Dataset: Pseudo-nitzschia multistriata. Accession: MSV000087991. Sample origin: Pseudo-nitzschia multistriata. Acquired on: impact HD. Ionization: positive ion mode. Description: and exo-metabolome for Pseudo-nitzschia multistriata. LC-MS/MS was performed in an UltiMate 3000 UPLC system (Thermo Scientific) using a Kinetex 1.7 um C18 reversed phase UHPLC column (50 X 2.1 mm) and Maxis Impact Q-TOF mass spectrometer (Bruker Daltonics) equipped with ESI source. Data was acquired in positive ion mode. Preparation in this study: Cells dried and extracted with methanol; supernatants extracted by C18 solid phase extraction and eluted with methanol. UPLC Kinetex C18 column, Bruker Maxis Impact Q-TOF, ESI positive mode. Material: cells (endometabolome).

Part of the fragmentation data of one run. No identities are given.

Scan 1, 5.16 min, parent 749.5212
m=88.0674 i=1; m=90.9946 i=1; m=115.0011 i=1; m=149.1013 i=1
m=184.0455 i=18; m=185.0460 i=1; m=243.0635 i=1; m=307.1294 i=1
m=311.2411 i=3; m=312.2469 i=2; m=339.2408 i=1; m=473.3036 i=1
m=495.2884 i=24; m=496.2916 i=6; m=497.2955 i=1; m=548.4741 i=1
m=565.4228 i=1; m=749.5214 i=100

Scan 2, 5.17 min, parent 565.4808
m=95.0437 i=9; m=109.0612 i=17; m=119.0482 i=7; m=121.0634 i=13
m=123.0787 i=8; m=135.0819 i=11; m=153.0942 i=7; m=157.0694 i=9
m=191.1169 i=8; m=205.1325 i=8; m=237.1998 i=12; m=282.2619 i=16
m=311.2429 i=100; m=312.2485 i=14; m=313.2589 i=9; m=473.3372 i=8
m=547.4683 i=21; m=565.4802 i=10

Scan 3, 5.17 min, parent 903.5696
m=503.2397 i=16; m=521.2519 i=10; m=537.2499 i=23; m=538.2543 i=38
m=539.2562 i=16; m=565.2431 i=46; m=566.2471 i=20; m=581.2740 i=12
m=607.2529 i=19; m=608.2629 i=12; m=624.2590 i=15; m=625.2643 i=100
m=626.2690 i=46; m=627.2681 i=9; m=885.5562 i=30; m=886.5578 i=14
m=887.5680 i=7; m=903.5704 i=87

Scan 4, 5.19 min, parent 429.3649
m=135.0451 i=5; m=135.0813 i=3; m=137.0614 i=6; m=139.0416 i=4
m=149.0625 i=16; m=163.0809 i=17; m=165.0605 i=100; m=166.0638 i=13
m=175.0824 i=5; m=177.0619 i=15; m=187.0839 i=3; m=189.0987 i=3
m=191.0799 i=15; m=201.1009 i=4; m=205.0964 i=14; m=219.1146 i=7
m=233.1311 i=5; m=429.3659 i=7

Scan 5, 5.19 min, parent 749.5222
m=86.0514 i=1; m=184.0452 i=18; m=185.0475 i=1; m=243.0625 i=1
m=309.2308 i=1; m=311.2406 i=1; m=313.2599 i=1; m=314.2621 i=1
m=407.1950 i=1; m=471.2891 i=1; m=493.2717 i=15; m=494.2749 i=3
m=495.2867 i=4; m=496.2918 i=1; m=497.3033 i=7; m=498.3027 i=1
m=575.5043 i=1; m=749.5223 i=100

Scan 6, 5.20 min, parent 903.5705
m=503.2438 i=13; m=533.2544 i=10; m=537.2463 i=22; m=538.2549 i=36
m=539.2534 i=15; m=565.2437 i=43; m=566.2471 i=19; m=581.2740 i=17
m=593.2748 i=20; m=607.2574 i=19; m=608.2634 i=15; m=624.2597 i=13
m=625.2665 i=100; m=626.2690 i=59; m=885.5612 i=30; m=886.5665 i=14
m=901.5469 i=9; m=903.5712 i=99

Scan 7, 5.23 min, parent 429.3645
m=119.0454 i=5; m=123.0433 i=7; m=137.0609 i=12; m=149.0638 i=23
m=163.0810 i=22; m=165.0605 i=100; m=166.0625 i=9; m=173.1028 i=5
m=175.0820 i=5; m=177.0620 i=13; m=178.0670 i=6; m=191.0801 i=12
m=203.1162 i=5; m=205.0954 i=17; m=219.1128 i=15; m=233.1250 i=6
m=275.1857 i=5; m=427.2230 i=6

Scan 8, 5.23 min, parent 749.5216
m=88.0671 i=8; m=146.9523 i=3; m=155.0743 i=3; m=179.0372 i=3
m=184.0132 i=3; m=184.0453 i=100; m=185.0497 i=4; m=407.1800 i=4
m=409.2099 i=3; m=435.1839 i=3; m=493.2738 i=11; m=494.2701 i=5
m=495.2888 i=6; m=497.3085 i=3; m=551.3248 i=3; m=607.3703 i=3
m=647.4343 i=3; m=749.5210 i=80

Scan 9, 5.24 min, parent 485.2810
m=83.0401 i=2; m=85.0560 i=3; m=95.0433 i=3; m=97.0582 i=3
m=98.9410 i=5; m=109.0612 i=4; m=122.0619 i=2; m=123.0047 i=2
m=123.0794 i=2; m=124.0502 i=2; m=154.9783 i=12; m=172.9895 i=7
m=179.0385 i=3; m=181.0556 i=3; m=239.2147 i=2; m=311.2436 i=13
m=313.2582 i=100; m=314.2625 i=18

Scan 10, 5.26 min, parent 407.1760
m=95.0446 i=4; m=97.0214 i=3; m=119.0457 i=5; m=121.0269 i=3
m=123.0021 i=4; m=124.0495 i=7; m=179.0392 i=5; m=235.0709 i=3
m=237.0876 i=6; m=291.1341 i=5; m=319.1737 i=3; m=321.1209 i=3
m=333.1912 i=3; m=349.1443 i=5; m=349.1838 i=6; m=389.2198 i=4
m=405.2480 i=5; m=407.1740 i=100

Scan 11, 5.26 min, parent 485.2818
m=71.0372 i=3; m=95.0434 i=3; m=98.9415 i=6; m=123.0033 i=3
m=123.0789 i=2; m=135.0828 i=2; m=154.9781 i=12; m=172.9888 i=3
m=181.0528 i=3; m=223.0713 i=2; m=239.2155 i=4; m=257.2307 i=2
m=275.2410 i=2; m=311.2418 i=12; m=312.2458 i=3; m=313.2585 i=100
m=314.2630 i=24; m=415.2151 i=5

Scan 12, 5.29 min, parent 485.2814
m=85.0563 i=2; m=95.0413 i=3; m=98.9414 i=7; m=154.9790 i=13
m=172.9914 i=4; m=181.0578 i=2; m=183.0343 i=2; m=237.0882 i=2
m=238.0931 i=2; m=239.2183 i=5; m=257.2322 i=3; m=311.2438 i=8
m=312.2482 i=2; m=313.2591 i=100; m=314.2620 i=27

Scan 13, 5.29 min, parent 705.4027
m=123.0046 i=7; m=177.0637 i=3; m=184.0445 i=29; m=185.0474 i=4
m=195.0716 i=4; m=209.0516 i=4; m=265.0840 i=3; m=313.2632 i=3
m=355.0552 i=3; m=495.2614 i=5; m=517.2575 i=4; m=533.2499 i=6
m=593.2717 i=4; m=606.4296 i=7; m=645.3799 i=16; m=646.3862 i=6
m=703.5084 i=4; m=705.4022 i=100

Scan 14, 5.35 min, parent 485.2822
m=95.0413 i=2; m=98.9422 i=8; m=109.0596 i=5; m=123.0791 i=3
m=154.9774 i=14; m=169.0562 i=3; m=172.9916 i=5; m=179.0788 i=2
m=181.0549 i=2; m=239.2162 i=3; m=257.2274 i=5; m=311.2444 i=7
m=312.2449 i=3; m=313.2592 i=100; m=314.2632 i=24; m=315.2654 i=2
m=437.1966 i=2

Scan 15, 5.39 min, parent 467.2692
m=81.0247 i=10; m=98.9410 i=14; m=123.0023 i=10; m=124.0492 i=12
m=154.9788 i=100; m=181.0570 i=11; m=195.0734 i=8; m=237.0906 i=8
m=239.2156 i=8; m=277.1195 i=11; m=293.1232 i=8; m=311.2422 i=14
m=313.2593 i=53; m=314.2567 i=8; m=319.1762 i=9; m=385.1681 i=12
m=405.2135 i=8; m=465.2255 i=17

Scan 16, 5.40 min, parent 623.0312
m=209.0529 i=5; m=289.9273 i=6; m=290.9141 i=3; m=311.9333 i=3
m=331.9406 i=10; m=351.9473 i=5; m=393.9593 i=19; m=413.9670 i=9
m=415.9654 i=10; m=455.9807 i=15; m=457.9794 i=6; m=475.9864 i=15
m=477.9835 i=23; m=540.0033 i=68; m=541.0082 i=9; m=558.0144 i=23
m=621.4149 i=6; m=623.0329 i=100

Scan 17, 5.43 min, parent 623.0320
m=289.9262 i=7; m=331.9422 i=10; m=351.9499 i=8; m=391.9630 i=5
m=393.9609 i=21; m=413.9672 i=11; m=415.9648 i=12; m=416.9663 i=5
m=455.9807 i=14; m=475.9875 i=26; m=477.9829 i=28; m=478.9836 i=6
m=540.0023 i=80; m=541.0051 i=10; m=558.0151 i=31; m=559.0208 i=6
m=621.4092 i=6; m=623.0323 i=100

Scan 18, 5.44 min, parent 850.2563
m=167.0244 i=10; m=223.0396 i=24; m=225.0200 i=10; m=284.9924 i=21
m=297.0653 i=8; m=299.0455 i=41; m=300.0470 i=18; m=355.0573 i=100
m=356.0605 i=40; m=357.0571 i=23; m=359.0160 i=43; m=360.0175 i=13
m=361.0171 i=8; m=371.0900 i=35; m=372.0887 i=10; m=373.0719 i=11
m=429.0818 i=23; m=430.0818 i=11

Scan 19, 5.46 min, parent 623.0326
m=331.9426 i=6; m=351.9443 i=5; m=353.9398 i=9; m=373.9619 i=4
m=393.9585 i=18; m=413.9698 i=13; m=415.9632 i=10; m=455.9769 i=13
m=457.9805 i=6; m=475.9868 i=22; m=477.9855 i=34; m=478.9805 i=5
m=540.0019 i=82; m=541.0065 i=13; m=558.0132 i=31; m=620.6157 i=4
m=621.4173 i=8; m=623.0328 i=100

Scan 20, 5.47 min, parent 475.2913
m=123.0052 i=5; m=179.0385 i=4; m=211.0712 i=3; m=251.0256 i=88
m=252.0302 i=13; m=253.0282 i=4; m=269.0435 i=3; m=292.0598 i=3
m=307.0932 i=100; m=308.0968 i=21; m=309.1057 i=3; m=313.2599 i=4
m=314.2567 i=3; m=363.1596 i=76; m=364.1637 i=14; m=365.1682 i=3
m=473.3351 i=11; m=475.2942 i=5

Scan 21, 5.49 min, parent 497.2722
m=123.0041 i=8; m=124.0538 i=9; m=181.0563 i=7; m=193.0558 i=13
m=195.0721 i=8; m=197.0534 i=6; m=209.0499 i=10; m=223.0709 i=8
m=237.0930 i=15; m=255.0972 i=6; m=267.0996 i=8; m=307.1402 i=8
m=313.2633 i=10; m=437.1968 i=18; m=441.2086 i=19; m=442.2142 i=15
m=495.2378 i=9; m=497.2732 i=100

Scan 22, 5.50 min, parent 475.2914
m=123.0034 i=2; m=123.0434 i=3; m=147.0822 i=5; m=251.0260 i=100
m=252.0303 i=11; m=269.0392 i=4; m=307.0934 i=99; m=308.0974 i=18
m=309.0986 i=3; m=325.1031 i=2; m=348.1201 i=4; m=363.1599 i=73
m=364.1643 i=12; m=419.2234 i=5; m=473.2248 i=3; m=473.2959 i=2
m=473.3380 i=6

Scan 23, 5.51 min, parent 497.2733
m=121.0247 i=6; m=123.0038 i=11; m=137.0221 i=4; m=195.0754 i=4
m=209.0520 i=7; m=221.0919 i=7; m=235.1084 i=6; m=237.0883 i=10
m=251.0678 i=4; m=253.0813 i=5; m=283.0980 i=6; m=319.1810 i=4
m=351.1653 i=4; m=437.2005 i=13; m=441.2082 i=33; m=442.2084 i=7
m=495.2362 i=8; m=497.2754 i=100

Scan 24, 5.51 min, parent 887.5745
m=531.2330 i=10; m=532.2372 i=3; m=548.2347 i=3; m=549.2477 i=9
m=550.2512 i=4; m=559.2307 i=9; m=560.2352 i=4; m=591.2596 i=100
m=592.2629 i=36; m=593.2657 i=8; m=608.2631 i=13; m=609.2697 i=49
m=610.2733 i=17; m=611.2758 i=3; m=869.5651 i=9; m=870.5632 i=4
m=871.5696 i=2; m=887.5745 i=18

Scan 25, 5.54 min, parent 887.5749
m=531.2339 i=13; m=532.2367 i=4; m=548.2392 i=3; m=549.2465 i=10
m=550.2513 i=3; m=559.2309 i=7; m=560.2339 i=4; m=590.2520 i=2
m=591.2590 i=100; m=592.2619 i=45; m=593.2666 i=8; m=608.2624 i=15
m=609.2695 i=50; m=610.2718 i=19; m=611.2745 i=3; m=869.5649 i=10
m=870.5672 i=4; m=887.5740 i=20

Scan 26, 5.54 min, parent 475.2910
m=147.0821 i=3; m=162.9456 i=3; m=174.9859 i=3; m=251.0260 i=92
m=252.0273 i=15; m=269.0343 i=3; m=307.0943 i=100; m=308.0975 i=16
m=309.0968 i=2; m=313.2566 i=5; m=325.1038 i=2; m=348.1255 i=3
m=363.1608 i=73; m=364.1642 i=9; m=419.2219 i=4; m=473.3452 i=4

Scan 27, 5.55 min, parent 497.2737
m=123.0024 i=6; m=137.0220 i=3; m=163.0401 i=5; m=195.0713 i=6
m=197.0536 i=3; m=209.0547 i=5; m=223.0731 i=4; m=237.0439 i=3
m=237.0897 i=9; m=251.1110 i=4; m=253.0879 i=4; m=267.1038 i=3
m=437.2353 i=4; m=441.2112 i=45; m=442.2117 i=7; m=495.2152 i=5
m=495.2556 i=8; m=497.2726 i=100

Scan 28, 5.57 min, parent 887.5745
m=531.2350 i=13; m=532.2394 i=4; m=548.2371 i=3; m=549.2457 i=8
m=550.2500 i=3; m=559.2325 i=10; m=560.2361 i=4; m=590.2503 i=3
m=591.2592 i=100; m=592.2630 i=38; m=593.2642 i=9; m=608.2624 i=15
m=609.2699 i=44; m=610.2737 i=17; m=611.2774 i=3; m=869.5601 i=8
m=870.5656 i=6; m=887.5747 i=17

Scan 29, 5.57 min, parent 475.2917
m=147.0822 i=2; m=174.9837 i=2; m=251.0264 i=100; m=252.0291 i=12
m=269.0370 i=2; m=307.0938 i=85; m=308.0982 i=18; m=313.2609 i=3
m=363.1608 i=71; m=364.1639 i=20; m=419.2264 i=7; m=420.2303 i=3
m=473.2253 i=2; m=473.3432 i=7; m=473.3923 i=2

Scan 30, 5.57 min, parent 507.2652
m=95.0435 i=4; m=121.0634 i=4; m=122.0584 i=5; m=123.0421 i=5
m=176.9635 i=44; m=194.9764 i=100; m=269.0230 i=12; m=311.2458 i=5
m=313.2594 i=76; m=314.2618 i=23; m=353.2565 i=4; m=415.2119 i=17
m=416.2172 i=4; m=433.2254 i=9; m=461.2264 i=5; m=505.2464 i=9
m=505.3391 i=6; m=507.2645 i=45

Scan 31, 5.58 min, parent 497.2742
m=123.0433 i=6; m=179.0744 i=5; m=193.0557 i=6; m=209.0544 i=5
m=237.0905 i=6; m=251.1060 i=6; m=267.1005 i=5; m=295.1028 i=5
m=307.1323 i=5; m=311.2442 i=4; m=365.1398 i=4; m=437.1955 i=9
m=438.2071 i=5; m=441.2087 i=36; m=442.2127 i=18; m=495.2543 i=5
m=495.2933 i=4; m=497.2746 i=100

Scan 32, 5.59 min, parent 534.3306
m=235.1109 i=2; m=251.0262 i=30; m=252.0277 i=2; m=282.2632 i=4
m=307.0941 i=64; m=308.0950 i=12; m=325.1082 i=3; m=363.1605 i=100
m=364.1644 i=21; m=365.1685 i=4; m=419.2256 i=16; m=420.2331 i=7
m=475.2917 i=6; m=497.2735 i=12; m=531.3819 i=3

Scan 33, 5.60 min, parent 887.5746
m=531.2360 i=11; m=532.2401 i=4; m=548.2383 i=3; m=549.2457 i=9
m=550.2501 i=3; m=559.2325 i=9; m=560.2330 i=3; m=590.2507 i=2
m=591.2593 i=100; m=592.2622 i=38; m=593.2650 i=8; m=608.2625 i=13
m=609.2693 i=48; m=610.2734 i=17; m=611.2764 i=5; m=869.5629 i=9
m=870.5660 i=6; m=887.5749 i=19

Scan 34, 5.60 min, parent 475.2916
m=147.0830 i=4; m=173.0508 i=3; m=179.0766 i=3; m=195.0705 i=2
m=251.0263 i=94; m=252.0301 i=15; m=269.0389 i=3; m=307.0944 i=100
m=308.0989 i=13; m=309.0992 i=3; m=313.2554 i=3; m=363.1607 i=83
m=364.1636 i=17; m=365.1721 i=4; m=381.1670 i=3; m=419.2270 i=5
m=473.2759 i=3; m=473.3421 i=11

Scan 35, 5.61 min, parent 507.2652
m=95.0432 i=5; m=120.9282 i=6; m=176.9636 i=32; m=194.9768 i=100
m=254.2296 i=5; m=269.0209 i=12; m=282.2601 i=5; m=311.2445 i=10
m=313.2585 i=64; m=314.2625 i=21; m=353.2541 i=8; m=415.2150 i=13
m=416.2213 i=4; m=433.2242 i=6; m=489.2582 i=5; m=505.2505 i=6
m=505.3183 i=8; m=507.2643 i=50

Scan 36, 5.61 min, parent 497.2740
m=123.0033 i=11; m=163.0411 i=10; m=181.0581 i=13; m=183.0374 i=6
m=195.0699 i=9; m=237.0858 i=9; m=251.1118 i=8; m=279.1377 i=6
m=291.1384 i=7; m=293.1172 i=9; m=295.1322 i=7; m=309.1168 i=6
m=385.1390 i=7; m=437.1970 i=15; m=441.2079 i=37; m=494.5629 i=7
m=495.2538 i=7; m=497.2730 i=100

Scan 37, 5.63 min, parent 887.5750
m=531.2365 i=13; m=532.2395 i=5; m=548.2396 i=4; m=549.2468 i=9
m=550.2504 i=3; m=559.2315 i=9; m=560.2353 i=3; m=590.2513 i=3
m=591.2593 i=100; m=592.2624 i=40; m=593.2657 i=7; m=608.2632 i=15
m=609.2701 i=46; m=610.2728 i=17; m=611.2762 i=4; m=869.5650 i=9
m=870.5696 i=6; m=887.5757 i=19

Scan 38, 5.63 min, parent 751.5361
m=88.0688 i=1; m=146.9494 i=2; m=184.0455 i=2; m=237.1964 i=1
m=311.2451 i=1; m=312.2433 i=1; m=313.2556 i=1; m=473.3047 i=1
m=495.2881 i=14; m=496.2927 i=3; m=497.3043 i=10; m=498.3070 i=3
m=545.4534 i=1; m=567.4376 i=2; m=568.4404 i=1; m=691.4426 i=1
m=749.5447 i=1; m=751.5363 i=100

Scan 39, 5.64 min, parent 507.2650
m=97.0212 i=4; m=137.0577 i=5; m=176.9650 i=29; m=194.9756 i=100
m=207.0758 i=5; m=235.1086 i=6; m=269.0204 i=11; m=282.2580 i=6
m=311.2563 i=4; m=313.2575 i=63; m=314.2620 i=9; m=415.2137 i=10
m=433.2261 i=8; m=434.2305 i=4; m=448.2607 i=4; m=505.2456 i=9
m=505.3239 i=13; m=507.2663 i=42

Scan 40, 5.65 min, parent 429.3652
m=135.0457 i=3; m=137.0613 i=6; m=139.0407 i=3; m=149.0634 i=11
m=163.0813 i=17; m=165.0605 i=100; m=166.0638 i=13; m=173.0666 i=3
m=173.1022 i=4; m=175.0814 i=5; m=177.0626 i=18; m=191.0798 i=15
m=201.1005 i=4; m=205.0969 i=18; m=219.1146 i=8; m=233.1318 i=6
m=303.2167 i=3; m=429.3653 i=12

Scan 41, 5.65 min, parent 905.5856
m=537.2239 i=10; m=555.2308 i=7; m=567.2562 i=35; m=568.2595 i=12
m=608.2653 i=6; m=609.2668 i=11; m=613.2390 i=8; m=623.2896 i=5
m=625.2639 i=11; m=626.2762 i=37; m=627.2827 i=83; m=628.2791 i=21
m=629.2812 i=6; m=631.2516 i=26; m=632.2604 i=11; m=902.5991 i=6
m=903.5623 i=8; m=905.5798 i=100

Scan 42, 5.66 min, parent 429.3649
m=137.0616 i=5; m=139.0400 i=3; m=149.0630 i=13; m=159.0848 i=3
m=163.0807 i=15; m=165.0603 i=100; m=166.0641 i=10; m=173.1033 i=3
m=175.0838 i=4; m=177.0617 i=17; m=177.0990 i=4; m=187.0831 i=3
m=191.0797 i=15; m=201.1021 i=3; m=205.0970 i=15; m=219.1148 i=8
m=233.1312 i=4; m=429.3650 i=11

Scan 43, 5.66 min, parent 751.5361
m=88.0673 i=1; m=146.9488 i=4; m=184.0437 i=4; m=185.0143 i=1
m=203.0260 i=1; m=237.2005 i=1; m=311.2483 i=1; m=313.2568 i=1
m=495.2912 i=17; m=496.2949 i=3; m=497.3018 i=8; m=498.3062 i=3
m=545.4500 i=2; m=567.4353 i=3; m=568.4391 i=1; m=691.4372 i=2
m=749.4178 i=1; m=751.5361 i=100

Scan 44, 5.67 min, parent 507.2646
m=95.0456 i=6; m=123.0054 i=9; m=123.0410 i=5; m=176.9646 i=52
m=194.9764 i=100; m=209.0562 i=5; m=237.0876 i=5; m=269.0189 i=8
m=311.2430 i=5; m=313.2601 i=71; m=314.2644 i=19; m=353.2540 i=5
m=433.2289 i=11; m=447.2643 i=5; m=489.2654 i=5; m=505.2433 i=15
m=505.3183 i=8; m=507.2656 i=60

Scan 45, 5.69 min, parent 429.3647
m=137.0610 i=7; m=149.0629 i=13; m=159.0855 i=6; m=163.0819 i=17
m=165.0600 i=100; m=166.0639 i=17; m=175.0820 i=6; m=177.0625 i=18
m=177.0959 i=4; m=179.0771 i=5; m=187.0833 i=4; m=191.0798 i=9
m=201.1016 i=5; m=205.0974 i=22; m=219.1125 i=10; m=275.1804 i=4
m=427.2025 i=4; m=429.3658 i=7

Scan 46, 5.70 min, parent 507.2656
m=95.0437 i=5; m=151.1146 i=5; m=176.9631 i=32; m=192.9592 i=5
m=194.9769 i=100; m=195.9766 i=5; m=203.0766 i=6; m=237.0884 i=7
m=269.0222 i=14; m=313.2583 i=79; m=314.2623 i=16; m=415.2163 i=9
m=416.2148 i=5; m=447.2610 i=6; m=489.2555 i=5; m=505.2647 i=9
m=505.3199 i=7; m=507.2665 i=51

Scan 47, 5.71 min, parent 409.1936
m=123.0410 i=13; m=139.0420 i=5; m=180.0446 i=7; m=181.0539 i=12
m=193.0558 i=9; m=205.0619 i=6; m=237.0870 i=12; m=239.0606 i=6
m=243.0568 i=6; m=277.1242 i=6; m=291.1359 i=7; m=293.1553 i=7
m=349.1568 i=11; m=350.1615 i=6; m=407.1823 i=12; m=407.2284 i=13
m=407.2619 i=8; m=409.1913 i=100

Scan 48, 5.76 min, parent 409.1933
m=123.0027 i=8; m=139.0400 i=5; m=139.0742 i=6; m=151.0063 i=6
m=179.0381 i=11; m=179.0742 i=15; m=181.0510 i=6; m=193.0574 i=9
m=209.0534 i=11; m=221.0905 i=8; m=223.0710 i=8; m=237.0905 i=13
m=307.1348 i=5; m=323.1357 i=5; m=349.1813 i=6; m=371.1531 i=12
m=407.2210 i=14; m=409.1902 i=100

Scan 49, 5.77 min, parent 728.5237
m=123.0055 i=3; m=181.0542 i=3; m=184.0453 i=100; m=185.0489 i=6
m=237.0899 i=2; m=251.1062 i=2; m=685.4378 i=48; m=686.4407 i=25
m=687.4424 i=5; m=726.4638 i=2; m=728.5190 i=7

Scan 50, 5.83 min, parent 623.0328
m=245.9144 i=4; m=287.9334 i=6; m=289.9284 i=6; m=291.9198 i=5
m=331.9382 i=6; m=351.9514 i=7; m=393.9622 i=16; m=395.9572 i=6
m=413.9654 i=18; m=415.9640 i=10; m=455.9813 i=11; m=475.9835 i=20
m=477.9839 i=33; m=540.0016 i=74; m=541.0046 i=10; m=558.0150 i=30
m=621.4153 i=12; m=623.0338 i=100

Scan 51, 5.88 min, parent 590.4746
m=116.0672 i=1; m=118.0819 i=3; m=123.0034 i=3; m=133.0655 i=2
m=137.0238 i=2; m=195.0737 i=2; m=255.0985 i=2; m=295.1323 i=2
m=310.2945 i=2; m=329.1436 i=2; m=348.2383 i=11; m=349.2363 i=2
m=533.2543 i=6; m=533.4417 i=3; m=587.2185 i=2; m=587.5533 i=2
m=588.2297 i=3; m=590.4742 i=100

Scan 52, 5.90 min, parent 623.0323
m=290.9083 i=6; m=329.9424 i=6; m=331.9393 i=9; m=333.9361 i=7
m=353.9519 i=7; m=393.9581 i=15; m=413.9705 i=14; m=415.9611 i=14
m=455.9802 i=16; m=475.9872 i=27; m=477.9835 i=26; m=478.9855 i=6
m=540.0035 i=87; m=541.0027 i=10; m=558.0180 i=30; m=559.0197 i=5
m=621.4122 i=10; m=623.0297 i=100

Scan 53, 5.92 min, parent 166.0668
m=83.0144 i=7; m=107.0211 i=5; m=121.0466 i=4; m=124.0495 i=100
m=125.0531 i=14; m=148.0522 i=11

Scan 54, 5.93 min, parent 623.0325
m=123.0035 i=6; m=125.9538 i=5; m=289.9261 i=6; m=331.9392 i=11
m=351.9482 i=10; m=393.9580 i=15; m=395.9553 i=6; m=413.9663 i=11
m=415.9634 i=13; m=455.9807 i=17; m=457.9809 i=9; m=475.9831 i=18
m=477.9846 i=28; m=540.0024 i=87; m=541.0049 i=14; m=558.0131 i=45
m=621.4171 i=14; m=623.0321 i=100

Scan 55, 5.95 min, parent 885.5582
m=533.2519 i=53; m=534.2582 i=17; m=535.2606 i=3; m=561.2486 i=3
m=591.2562 i=4; m=592.2668 i=40; m=593.2747 i=100; m=594.2791 i=34
m=595.2794 i=9; m=609.2831 i=2; m=867.5475 i=59; m=868.5511 i=35
m=869.5579 i=10; m=870.5539 i=3; m=885.5562 i=63

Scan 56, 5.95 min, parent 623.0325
m=123.0040 i=6; m=289.9276 i=5; m=290.9153 i=4; m=331.9399 i=9
m=351.9467 i=7; m=393.9588 i=10; m=413.9676 i=15; m=415.9630 i=10
m=455.9774 i=13; m=457.9818 i=6; m=475.9891 i=17; m=477.9803 i=27
m=540.0023 i=91; m=541.0052 i=11; m=558.0145 i=24; m=559.0165 i=5
m=621.4084 i=6; m=623.0326 i=100

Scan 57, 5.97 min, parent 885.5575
m=533.2519 i=48; m=534.2549 i=16; m=535.2619 i=5; m=561.2411 i=3
m=591.2621 i=4; m=592.2679 i=41; m=593.2747 i=100; m=594.2781 i=35
m=595.2744 i=5; m=609.2670 i=3; m=867.5507 i=31; m=868.5509 i=20
m=869.5547 i=4; m=885.5602 i=67

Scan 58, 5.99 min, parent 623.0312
m=245.9129 i=5; m=329.9426 i=5; m=331.9390 i=11; m=349.1890 i=5
m=351.9480 i=11; m=353.9397 i=6; m=393.9585 i=14; m=413.9660 i=11
m=415.9601 i=8; m=455.9807 i=22; m=457.9747 i=5; m=475.9895 i=16
m=477.9850 i=36; m=540.0022 i=87; m=541.0055 i=10; m=558.0148 i=28
m=621.4190 i=8; m=623.0320 i=100

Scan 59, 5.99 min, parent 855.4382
m=193.0562 i=3; m=211.0715 i=3; m=230.9754 i=3; m=248.9832 i=3
m=305.1950 i=5; m=325.1998 i=5; m=327.1803 i=5; m=341.0403 i=3
m=345.1902 i=14; m=399.2397 i=9; m=400.2455 i=5; m=571.2178 i=5
m=625.2675 i=3; m=629.4187 i=100; m=630.4229 i=49; m=631.4172 i=15
m=853.4686 i=8; m=855.4420 i=11

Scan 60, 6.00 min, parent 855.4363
m=184.0491 i=3; m=230.9707 i=3; m=237.0892 i=3; m=267.1090 i=3
m=325.2008 i=5; m=327.1830 i=2; m=345.1902 i=9; m=381.2328 i=4
m=399.2397 i=20; m=439.2276 i=2; m=571.2126 i=3; m=625.2687 i=4
m=629.4182 i=100; m=630.4211 i=38; m=631.4200 i=9; m=852.4286 i=3
m=853.4698 i=12; m=855.4359 i=11

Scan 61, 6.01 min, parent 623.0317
m=237.0862 i=5; m=267.9194 i=5; m=269.9181 i=6; m=331.9400 i=10
m=349.9513 i=5; m=351.9499 i=10; m=373.9569 i=5; m=393.9598 i=29
m=413.9655 i=13; m=415.9599 i=13; m=455.9810 i=20; m=475.9868 i=21
m=477.9839 i=34; m=540.0020 i=96; m=541.0086 i=11; m=558.0147 i=26
m=621.4165 i=8; m=623.0313 i=100

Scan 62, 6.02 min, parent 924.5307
m=525.2092 i=38; m=526.2104 i=25; m=543.2219 i=35; m=544.2246 i=24
m=555.1859 i=43; m=559.2144 i=13; m=560.2229 i=20; m=587.2132 i=94
m=588.2119 i=56; m=589.2167 i=29; m=601.2248 i=21; m=602.2290 i=14
m=629.2234 i=24; m=630.2263 i=13; m=646.2275 i=100; m=647.2322 i=67
m=648.2321 i=28; m=924.5189 i=12

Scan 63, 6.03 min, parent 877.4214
m=95.0404 i=2; m=179.0806 i=2; m=217.0832 i=9; m=221.0971 i=2
m=265.0856 i=2; m=269.1120 i=2; m=270.9682 i=2; m=283.0971 i=3
m=347.1918 i=2; m=399.1878 i=2; m=529.2783 i=2; m=575.1885 i=15
m=576.1936 i=5; m=577.1860 i=2; m=629.2375 i=10; m=630.2437 i=3
m=875.4028 i=2; m=877.4188 i=100

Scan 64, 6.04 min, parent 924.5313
m=525.2103 i=43; m=526.2115 i=19; m=543.2221 i=40; m=555.1843 i=20
m=556.1891 i=14; m=559.2123 i=16; m=560.2206 i=23; m=561.2288 i=14
m=587.2125 i=100; m=588.2183 i=34; m=589.2132 i=29; m=602.2343 i=17
m=603.2393 i=16; m=629.2224 i=27; m=646.2282 i=96; m=647.2280 i=58
m=648.2266 i=26; m=649.2242 i=14

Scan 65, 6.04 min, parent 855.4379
m=184.0434 i=4; m=311.1307 i=3; m=327.1815 i=8; m=345.1942 i=9
m=346.1948 i=3; m=381.2216 i=3; m=382.2363 i=3; m=399.2436 i=12
m=400.2434 i=5; m=401.2426 i=3; m=415.1895 i=2; m=571.2142 i=4
m=629.4190 i=100; m=630.4197 i=37; m=631.4229 i=10; m=853.4269 i=5
m=853.4671 i=8; m=855.4373 i=10

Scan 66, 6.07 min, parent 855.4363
m=105.0298 i=3; m=184.0423 i=5; m=195.0728 i=5; m=237.0882 i=3
m=251.1057 i=4; m=305.1941 i=6; m=325.1995 i=4; m=345.1913 i=12
m=346.1994 i=3; m=381.2293 i=5; m=399.2410 i=16; m=625.2623 i=5
m=626.2744 i=4; m=629.4171 i=100; m=630.4186 i=37; m=631.4200 i=8
m=853.4151 i=13; m=855.4459 i=14

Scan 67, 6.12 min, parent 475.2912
m=123.0007 i=9; m=137.0203 i=5; m=179.0316 i=6; m=181.0520 i=7
m=251.0251 i=100; m=252.0316 i=19; m=295.1323 i=6; m=297.1141 i=8
m=307.0943 i=98; m=308.0955 i=12; m=309.1063 i=8; m=351.9350 i=6
m=363.1589 i=61; m=364.1686 i=17; m=419.2232 i=9; m=461.0161 i=6
m=473.3363 i=19; m=475.2961 i=11

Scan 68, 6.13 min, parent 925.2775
m=223.0386 i=16; m=225.0200 i=8; m=284.9919 i=14; m=299.0460 i=33
m=355.0577 i=100; m=356.0577 i=32; m=357.0553 i=24; m=359.0177 i=33
m=360.0172 i=10; m=371.0902 i=35; m=372.0920 i=10; m=373.0780 i=8
m=429.0844 i=23; m=430.0857 i=11; m=445.1122 i=9; m=645.2197 i=28
m=646.2230 i=12; m=647.2261 i=10

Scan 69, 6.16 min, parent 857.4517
m=230.9686 i=2; m=325.1970 i=5; m=327.1732 i=3; m=347.2063 i=8
m=399.2384 i=16; m=400.2480 i=3; m=625.2625 i=5; m=629.4185 i=36
m=630.4255 i=18; m=631.4329 i=100; m=632.4364 i=56; m=633.4421 i=9
m=853.4105 i=3; m=854.4219 i=4; m=854.4827 i=5; m=855.4343 i=8
m=855.5318 i=3; m=857.4502 i=12

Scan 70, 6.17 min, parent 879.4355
m=217.0801 i=10; m=252.1150 i=2; m=309.1538 i=2; m=323.1394 i=2
m=329.0151 i=5; m=347.1724 i=2; m=351.1687 i=2; m=421.2127 i=2
m=497.2255 i=1; m=515.2397 i=2; m=575.1782 i=4; m=577.2084 i=9
m=578.2072 i=5; m=593.2770 i=3; m=629.2329 i=12; m=630.2373 i=5
m=877.4217 i=18; m=879.4348 i=100

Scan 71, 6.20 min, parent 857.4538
m=230.9722 i=3; m=325.2013 i=4; m=347.2079 i=7; m=348.2074 i=2
m=381.2299 i=3; m=399.2427 i=14; m=400.2481 i=5; m=573.2297 i=5
m=625.2662 i=4; m=629.4177 i=9; m=630.4195 i=5; m=631.4344 i=100
m=632.4366 i=32; m=633.4426 i=8; m=855.4331 i=3; m=857.4518 i=10

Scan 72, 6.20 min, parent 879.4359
m=123.0056 i=1; m=137.0222 i=1; m=217.0832 i=4; m=237.0886 i=1
m=270.9670 i=2; m=575.1853 i=5; m=577.2024 i=19; m=578.2083 i=5
m=579.2130 i=2; m=592.2690 i=3; m=593.2654 i=4; m=594.2781 i=2
m=601.2628 i=1; m=629.2316 i=15; m=630.2319 i=3; m=631.2411 i=2
m=877.4263 i=11; m=879.4377 i=100

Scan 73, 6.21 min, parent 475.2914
m=121.0264 i=6; m=137.0247 i=7; m=147.0807 i=10; m=165.0827 i=8
m=179.0764 i=6; m=193.0596 i=7; m=251.0270 i=87; m=252.0296 i=13
m=271.0925 i=6; m=307.0939 i=100; m=308.0974 i=19; m=363.1568 i=70
m=364.1672 i=20; m=403.2010 i=6; m=417.2921 i=7; m=419.2402 i=7
m=473.2268 i=8; m=473.3411 i=18

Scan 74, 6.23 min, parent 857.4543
m=230.9690 i=4; m=307.2089 i=3; m=325.2009 i=3; m=347.2082 i=8
m=348.2079 i=2; m=399.2421 i=11; m=400.2498 i=3; m=573.2253 i=3
m=574.2318 i=2; m=625.2655 i=5; m=629.4132 i=6; m=630.4216 i=3
m=631.4330 i=100; m=632.4360 i=44; m=633.4377 i=7; m=854.4828 i=2
m=855.4734 i=2; m=857.4520 i=9
